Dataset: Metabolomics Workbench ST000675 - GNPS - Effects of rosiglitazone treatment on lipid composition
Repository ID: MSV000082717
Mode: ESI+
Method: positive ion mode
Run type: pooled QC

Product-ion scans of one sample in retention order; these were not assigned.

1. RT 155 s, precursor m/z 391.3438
Peak m/z,I
71.089,3
89.060,3
113.131,4
121.026,2
133.089,3
149.024,100
167.034,11
195.125,18
207.101,3
251.034,3
251.049,11
261.142,3
279.159,10
309.213,6
391.339,9

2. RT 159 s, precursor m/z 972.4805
Peak m/z,I
525.179,2
581.243,18
637.305,100
638.310,3
654.333,24
972.479,20

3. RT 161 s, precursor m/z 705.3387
Peak m/z,I
69.048,16
219.155,1
219.174,3
601.191,1
643.058,6
645.326,9
663.324,7
705.346,100

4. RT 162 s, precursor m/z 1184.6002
Peak m/z,I
119.088,3
307.115,2
397.201,7
411.177,4
531.274,100
548.296,6
581.247,4
637.304,26
654.330,8
1184.596,58

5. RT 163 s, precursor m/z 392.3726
Peak m/z,I
57.071,4
71.083,3
89.064,6
121.034,4
122.029,7
149.024,100
150.028,63
151.095,10
167.030,13
261.148,10
271.935,29
279.153,7
309.174,21
375.326,8

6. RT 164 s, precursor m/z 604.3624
Peak m/z,I
74.100,25
119.085,1
263.127,2
309.274,3
531.271,32
604.360,100

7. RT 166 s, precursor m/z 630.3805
Peak m/z,I
100.114,15
119.086,11
133.065,3
235.149,1
243.102,2
263.127,5
277.109,1
307.124,3
355.073,2
397.202,9
411.180,3
531.275,56
630.380,100

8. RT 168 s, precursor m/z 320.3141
Peak m/z,I
57.070,3
71.086,2
84.080,4
85.104,2
89.062,15
98.975,7
107.070,30
158.993,7
193.121,5
200.056,6
215.161,2
215.962,4
219.011,3
219.087,2
237.185,4
259.972,2
260.148,3
276.209,2
278.154,4
278.176,2
285.142,2
303.113,2
303.185,3
303.290,100
320.315,30

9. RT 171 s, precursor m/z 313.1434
Peak m/z,I
65.043,3
91.055,80
149.023,100
205.081,29
239.076,13
271.939,5

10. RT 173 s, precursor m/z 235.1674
Peak m/z,I
57.077,5
98.975,3
156.977,8
158.009,2
179.112,23
218.111,9
235.170,100

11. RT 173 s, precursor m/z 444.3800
Peak m/z,I
59.064,20
427.317,11
444.379,100

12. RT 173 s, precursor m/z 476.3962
Peak m/z,I
84.083,7
88.114,5
89.060,5
115.072,5
295.189,13
310.157,18
364.172,10
393.220,15
393.243,25
400.336,25
418.340,49
441.268,21
441.312,18
441.323,20
441.376,32
459.276,100
476.389,64

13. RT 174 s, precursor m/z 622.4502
Peak m/z,I
133.084,12
239.146,9
283.266,26
526.268,8
531.266,8
553.244,6
560.166,8
587.187,10
587.403,8
605.426,98
622.449,100

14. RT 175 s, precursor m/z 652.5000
Peak m/z,I
221.141,2
309.278,61
353.303,2
579.217,7
635.263,2
635.294,21
635.323,15
635.469,28
652.496,100

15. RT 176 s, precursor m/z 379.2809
Peak m/z,I
84.082,4
150.065,5
154.932,3
196.941,8
214.956,22
258.963,16
275.005,9
280.099,16
298.008,2
379.278,100

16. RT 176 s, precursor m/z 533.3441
Peak m/z,I
119.085,64
120.090,27
121.089,5
135.068,8
275.121,7
319.119,16
397.191,4
399.202,4
533.340,100

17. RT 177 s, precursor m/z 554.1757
Peak m/z,I
73.049,3
190.998,3
207.032,13
223.063,22
266.999,23
281.051,24
297.078,7
341.019,3
355.071,70
371.102,100
429.078,3
519.135,3
537.148,8
554.175,28

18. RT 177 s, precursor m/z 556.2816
Peak m/z,I
73.052,3
207.033,7
208.032,6
209.028,6
223.064,21
224.065,7
225.062,12
267.003,15
268.002,7
268.997,24
281.053,15
282.055,7
283.051,22
297.085,5
299.076,5
341.016,3
343.017,6
355.071,31
356.072,23
357.068,73
371.100,40
372.102,26
373.100,100
431.092,2
445.124,4
447.115,4
521.141,14
539.150,12
539.239,3
539.269,4
556.274,2

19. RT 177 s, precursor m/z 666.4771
Peak m/z,I
89.067,2
283.261,94
367.268,10
649.455,94
666.484,100

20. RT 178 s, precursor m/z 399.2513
Peak m/z,I
57.073,6
59.069,11
88.114,4
101.095,4
199.073,43
256.964,7
299.154,22
299.169,33
338.956,12
338.973,29
381.319,12
399.248,100

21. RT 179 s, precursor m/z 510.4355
Peak m/z,I
184.070,12
184.082,12
205.107,8
262.152,5
493.388,13
493.413,72
510.430,100

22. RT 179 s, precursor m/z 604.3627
Peak m/z,I
74.100,4
531.273,41
587.324,100
587.411,90
604.356,99

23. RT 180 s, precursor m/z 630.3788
Peak m/z,I
100.114,34
119.085,22
133.068,6
411.182,16
425.210,13
531.266,36
531.294,33
630.382,100

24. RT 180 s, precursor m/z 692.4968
Peak m/z,I
133.088,2
283.173,5
309.280,36
675.469,82
692.489,100

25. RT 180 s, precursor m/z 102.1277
Peak m/z,I
58.069,11
60.048,100
60.084,16
61.068,3
72.088,2
74.098,9
84.084,3
102.130,98

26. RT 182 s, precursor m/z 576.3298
Peak m/z,I
119.086,28
133.066,6
235.138,6
243.097,6
263.131,8
279.120,2
307.117,5
397.199,9
411.163,5
531.271,100
576.330,55

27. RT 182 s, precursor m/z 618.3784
Peak m/z,I
88.113,25
161.131,11
573.307,35
573.317,25
618.379,100

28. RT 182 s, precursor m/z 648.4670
Peak m/z,I
111.044,3
133.087,5
177.109,2
239.150,8
309.280,20
331.181,2
631.444,100
648.466,95

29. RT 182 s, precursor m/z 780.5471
Peak m/z,I
89.065,1
133.088,3
239.148,4
309.270,2
309.279,11
309.293,3
763.514,46
763.547,2
780.544,100

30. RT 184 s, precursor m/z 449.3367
Peak m/z,I
59.063,7
104.991,13
137.022,3
307.264,5
315.214,3
315.230,13
367.281,100
389.242,4
389.263,35

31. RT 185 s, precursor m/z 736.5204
Peak m/z,I
89.061,2
100.113,2
133.085,2
309.280,26
393.295,1
525.381,1
719.495,60
734.140,2
736.521,100

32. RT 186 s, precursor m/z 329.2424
Peak m/z,I
80.979,2
98.985,10
174.992,8
176.992,3
250.999,2
252.997,6
329.243,100

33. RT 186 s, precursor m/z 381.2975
Peak m/z,I
323.213,4
323.243,11
381.298,100

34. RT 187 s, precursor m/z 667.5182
Peak m/z,I
309.210,21
323.227,33
327.220,1
365.226,1
383.247,5
607.498,28
667.521,100

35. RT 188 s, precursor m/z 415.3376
Peak m/z,I
91.057,12
119.086,91
119.098,26
135.079,25
184.073,17
285.264,7
330.246,16
415.335,100

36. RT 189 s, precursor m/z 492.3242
Peak m/z,I
251.055,7
307.104,32
307.116,6
340.984,21
363.173,100
367.279,17
369.016,4
397.073,18
411.095,25
419.230,36
419.242,18
475.187,7
475.295,83

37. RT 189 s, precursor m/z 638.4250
Peak m/z,I
59.063,16
293.205,4
525.174,14
526.188,5
581.227,3
581.256,13
582.247,90
593.350,21
621.295,12
621.305,19
638.424,100

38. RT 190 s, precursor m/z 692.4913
Peak m/z,I
89.062,3
133.083,3
177.119,2
283.187,5
293.154,3
309.279,44
393.300,3
411.220,5
632.477,7
675.470,97
692.493,100

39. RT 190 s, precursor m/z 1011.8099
Peak m/z,I
309.209,6
635.496,2
653.503,3
667.519,100
727.542,11
1011.813,98

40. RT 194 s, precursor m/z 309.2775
Peak m/z,I
69.074,6
83.090,3
84.081,1
93.068,4
97.103,1
309.277,100
